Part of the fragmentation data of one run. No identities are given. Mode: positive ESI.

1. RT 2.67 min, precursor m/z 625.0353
(393.971;2),(455.987;2),(475.993;2),(477.989;4),(540.006;11),(558.016;4),(622.029;100),(623.032;18)

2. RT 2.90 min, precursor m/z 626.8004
(175.119;8),(369.140;6),(385.255;17),(386.261;8),(513.315;6),(541.007;10),(542.012;11),(623.033;44)
(624.033;100),(625.038;13)

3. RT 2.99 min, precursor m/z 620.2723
(331.955;10),(393.970;18),(413.978;12),(415.973;14),(455.988;20),(475.994;21),(477.990;36),(540.006;100)
(541.008;11),(558.016;38)

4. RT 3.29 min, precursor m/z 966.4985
(306.144;47),(336.156;60),(435.226;72),(536.271;68),(706.340;59),(777.377;51),(795.386;48),(912.466;100)
(913.471;53),(948.490;45)

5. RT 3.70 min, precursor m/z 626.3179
(136.076;6),(476.998;3),(478.989;4),(540.007;3),(541.007;13),(542.012;4),(559.020;5),(622.029;6)
(623.031;100),(624.034;27)

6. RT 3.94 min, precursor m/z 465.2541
(86.097;49),(129.102;29),(141.102;27),(175.119;53),(181.097;18),(196.108;29),(201.123;100),(226.118;21)
(288.202;20),(387.270;28)

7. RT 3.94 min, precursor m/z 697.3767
(201.123;46),(229.118;12),(491.789;20),(534.330;18),(534.830;15),(628.417;13),(648.388;100),(648.888;65)
(649.389;15),(697.374;41)

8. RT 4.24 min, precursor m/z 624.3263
(393.971;2),(455.987;2),(475.993;2),(477.990;5),(540.006;11),(558.016;4),(622.029;100)

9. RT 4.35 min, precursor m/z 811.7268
(169.098;8),(183.151;12),(212.102;14),(229.155;100),(230.157;12),(534.217;9),(605.255;15),(690.348;8)
(718.338;23),(719.344;12)

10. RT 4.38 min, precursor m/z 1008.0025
(183.150;25),(211.144;26),(212.103;17),(318.181;10),(325.185;12),(415.234;54),(416.238;15),(535.325;13)
(950.957;9),(1008.001;100)

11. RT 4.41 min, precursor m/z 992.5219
(129.102;65),(185.129;51),(187.107;99),(261.124;55),(315.203;60),(495.223;54),(623.319;66),(809.416;83)
(883.438;51),(992.523;100)

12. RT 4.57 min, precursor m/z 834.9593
(136.075;91),(169.134;22),(181.097;47),(197.128;23),(229.155;56),(292.130;100),(421.171;47),(624.874;19)
(625.380;17),(834.959;48)

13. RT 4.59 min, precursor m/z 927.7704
(183.150;61),(188.070;45),(205.097;35),(211.143;44),(212.102;31),(318.179;15),(415.234;100),(416.239;24)
(718.335;14),(826.359;17)

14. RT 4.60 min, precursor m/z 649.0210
(169.132;19),(229.155;100),(230.136;26),(327.170;23),(355.166;29),(357.181;28),(367.166;19),(385.176;21)
(612.268;26),(642.274;37)

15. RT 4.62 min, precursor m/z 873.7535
(183.149;74),(188.071;99),(205.097;51),(211.144;54),(212.102;30),(318.181;23),(415.234;100),(416.237;24)
(605.256;34),(718.340;65)

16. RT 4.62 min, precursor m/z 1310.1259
(211.144;11),(415.233;57),(416.238;11),(534.219;8),(605.256;26),(606.262;8),(690.346;14),(718.341;41)
(719.343;15),(1310.125;100)

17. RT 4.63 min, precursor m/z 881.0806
(183.149;74),(188.070;90),(205.097;56),(211.145;48),(212.103;27),(415.235;100),(416.236;27),(605.259;28)
(718.339;48),(881.079;55)

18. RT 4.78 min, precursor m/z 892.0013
(136.075;80),(181.097;48),(183.149;20),(197.128;21),(275.102;19),(292.129;100),(342.241;32),(421.171;61)
(681.920;18),(892.002;58)

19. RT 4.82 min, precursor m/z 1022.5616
(400.150;43),(441.308;51),(499.182;49),(529.193;66),(980.037;36),(980.538;50),(995.045;90),(995.546;100)
(996.047;67),(996.550;37)

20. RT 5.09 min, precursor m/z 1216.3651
(120.081;9),(197.131;10),(231.098;8),(244.130;28),(296.200;7),(323.167;9),(337.222;8),(341.182;100)
(342.185;27),(527.282;18)

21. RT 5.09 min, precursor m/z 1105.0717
(120.082;13),(136.074;10),(173.129;13),(226.120;9),(244.130;36),(326.168;10),(341.182;100),(342.183;19)
(395.229;11),(527.277;14)

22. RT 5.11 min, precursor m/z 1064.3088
(120.080;12),(136.075;9),(169.135;7),(173.129;12),(197.128;7),(201.124;10),(244.129;27),(341.182;100)
(342.185;19),(526.272;7)

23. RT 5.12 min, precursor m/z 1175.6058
(120.081;8),(203.103;17),(216.100;11),(231.099;16),(244.130;29),(303.131;8),(318.128;10),(341.182;100)
(342.186;17),(488.250;8)

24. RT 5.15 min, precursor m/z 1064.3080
(120.081;13),(136.075;11),(169.134;7),(173.129;11),(201.124;8),(244.130;29),(296.162;7),(341.182;100)
(342.184;19),(395.231;10)

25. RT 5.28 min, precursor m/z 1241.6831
(441.308;94),(649.323;90),(730.953;79),(734.375;87),(864.451;87),(864.950;76),(921.491;68),(1131.074;82)
(1131.574;91),(1151.696;100)

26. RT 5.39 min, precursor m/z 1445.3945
(197.129;38),(217.134;49),(226.156;39),(233.097;42),(441.307;65),(730.954;100),(731.451;64),(1094.666;51)
(1151.694;75),(1152.692;47)

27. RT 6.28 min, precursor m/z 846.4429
(119.086;36),(120.084;7),(135.082;24),(147.068;5),(281.138;12),(282.143;5),(415.214;35),(416.218;9)
(437.195;100),(438.197;11)

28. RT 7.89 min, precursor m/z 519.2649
(433.155;2),(519.263;100)

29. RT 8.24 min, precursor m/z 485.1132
(223.065;10),(225.058;17),(226.043;8),(227.038;14),(283.051;5),(299.061;8),(300.063;9),(301.059;24)
(302.060;7),(485.114;100)

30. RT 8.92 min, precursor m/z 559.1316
(223.065;7),(225.044;8),(225.060;6),(227.042;8),(287.008;6),(299.062;6),(301.059;10),(356.067;5)
(357.068;13),(559.131;100)

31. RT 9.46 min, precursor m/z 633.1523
(223.062;5),(224.066;4),(225.059;5),(287.003;5),(299.064;6),(301.061;4),(355.069;8),(357.069;12)
(361.019;4),(633.150;100)

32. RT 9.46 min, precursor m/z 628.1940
(223.063;47),(225.042;28),(285.008;38),(299.063;55),(355.069;100),(356.071;34),(357.068;19),(359.030;31)
(371.101;23),(429.089;14)

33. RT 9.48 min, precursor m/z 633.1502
(223.065;7),(225.058;6),(285.010;5),(299.064;6),(301.060;7),(355.070;8),(356.069;9),(357.068;14)
(358.069;5),(633.150;100)

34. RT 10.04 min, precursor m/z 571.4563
(569.441;5),(571.456;100)

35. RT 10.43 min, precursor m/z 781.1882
(285.010;6),(299.068;7),(300.059;5),(355.068;14),(356.070;8),(357.068;12),(359.034;6),(360.029;5)
(361.026;8),(781.188;100)

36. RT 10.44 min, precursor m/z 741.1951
(149.045;38),(167.055;38),(225.043;21),(239.095;35),(281.050;19),(299.062;100),(300.064;30),(355.069;20)
(359.028;65),(415.037;28)

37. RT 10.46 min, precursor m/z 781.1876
(223.063;6),(285.010;5),(299.062;7),(301.058;4),(355.071;10),(356.070;7),(357.070;10),(359.028;6)
(361.027;5),(781.188;100)

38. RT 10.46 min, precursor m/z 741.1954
(149.045;26),(167.055;30),(225.042;26),(239.095;30),(281.051;19),(299.063;100),(300.063;26),(344.977;19)
(359.029;56),(415.038;29)

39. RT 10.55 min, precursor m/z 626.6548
(394.981;4),(476.992;5),(477.995;6),(478.991;6),(540.012;4),(541.008;16),(622.030;6),(623.032;100)
(624.035;65),(625.035;7)

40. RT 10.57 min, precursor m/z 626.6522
(456.991;5),(476.995;8),(478.989;8),(539.996;5),(541.010;21),(542.016;9),(559.018;6),(623.030;100)
(624.034;79),(625.036;10)

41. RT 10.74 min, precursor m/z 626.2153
(223.065;5),(285.008;3),(299.063;5),(355.070;9),(359.030;4),(477.989;3),(541.008;10),(622.027;6)
(623.031;100),(624.035;22)

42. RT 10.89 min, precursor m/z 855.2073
(285.010;9),(299.062;12),(300.063;8),(355.071;25),(356.071;19),(357.069;19),(359.027;10),(371.101;9)
(373.099;8),(855.206;100)

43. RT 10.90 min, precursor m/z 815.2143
(149.045;20),(167.056;23),(239.095;48),(285.010;26),(299.063;73),(355.070;100),(356.072;37),(357.070;19)
(359.029;29),(415.036;21)

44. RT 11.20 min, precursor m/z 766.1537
(225.042;9),(285.005;12),(299.061;11),(300.060;11),(301.057;10),(355.068;16),(356.071;16),(357.068;17)
(358.069;16),(766.156;100)

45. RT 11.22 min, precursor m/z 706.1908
(203.055;13),(286.007;9),(299.064;12),(301.060;19),(356.069;12),(357.064;18),(358.068;16),(361.026;10)
(362.026;10),(706.188;100)

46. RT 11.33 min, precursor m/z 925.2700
(223.063;18),(299.062;34),(355.070;100),(356.069;27),(357.068;25),(359.031;48),(371.103;50),(372.105;19)
(429.091;45),(430.089;16)

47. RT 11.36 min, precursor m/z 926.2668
(223.064;25),(285.010;24),(299.061;47),(355.071;100),(356.070;37),(357.066;27),(359.030;43),(371.101;50)
(372.103;22),(429.091;41)

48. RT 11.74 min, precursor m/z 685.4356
(215.997;3),(685.437;100)

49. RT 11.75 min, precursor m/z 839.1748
(223.066;6),(285.011;6),(299.061;13),(301.064;6),(355.069;14),(356.070;7),(357.070;12),(358.065;5)
(779.200;4),(839.176;100)

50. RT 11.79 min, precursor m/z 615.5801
(173.987;4),(615.578;100)

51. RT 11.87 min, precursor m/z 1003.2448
(223.065;3),(355.073;4),(356.078;5),(357.068;5),(359.022;3),(361.031;2),(372.099;3),(429.089;3)
(430.089;2),(1003.243;100)

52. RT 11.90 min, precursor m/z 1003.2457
(299.060;4),(300.063;3),(355.070;9),(356.074;4),(357.067;4),(359.028;4),(371.103;4),(429.087;3)
(431.088;2),(1003.244;100)

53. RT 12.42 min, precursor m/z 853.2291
(355.071;9),(356.072;5),(853.227;100)

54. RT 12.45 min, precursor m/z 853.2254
(285.013;3),(301.056;3),(355.070;6),(356.077;3),(357.066;7),(359.030;4),(853.226;100)

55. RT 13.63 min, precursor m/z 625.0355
(393.971;2),(455.988;2),(475.994;2),(477.989;4),(540.006;12),(558.017;4),(622.029;100),(623.032;18)

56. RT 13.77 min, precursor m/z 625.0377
(393.971;2),(455.988;2),(475.994;3),(477.990;5),(540.006;12),(558.017;4),(622.029;100),(623.032;18)

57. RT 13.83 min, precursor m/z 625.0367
(393.969;2),(475.994;3),(477.989;4),(540.006;12),(558.016;4),(622.029;100),(623.032;18)

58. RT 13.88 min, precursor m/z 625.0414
(393.971;2),(455.988;2),(475.994;3),(477.989;4),(540.006;11),(558.016;4),(622.029;100),(623.033;18)

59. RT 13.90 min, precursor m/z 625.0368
(393.971;2),(475.993;3),(477.990;4),(540.005;11),(558.017;4),(622.029;100),(623.032;18)

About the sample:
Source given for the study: food metagenome
MS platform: maXis
Method: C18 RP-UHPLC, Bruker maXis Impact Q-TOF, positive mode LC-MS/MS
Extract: ethanol
Material: food and beverage
Data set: Global Foodomics dataset 3500
Keywords: food
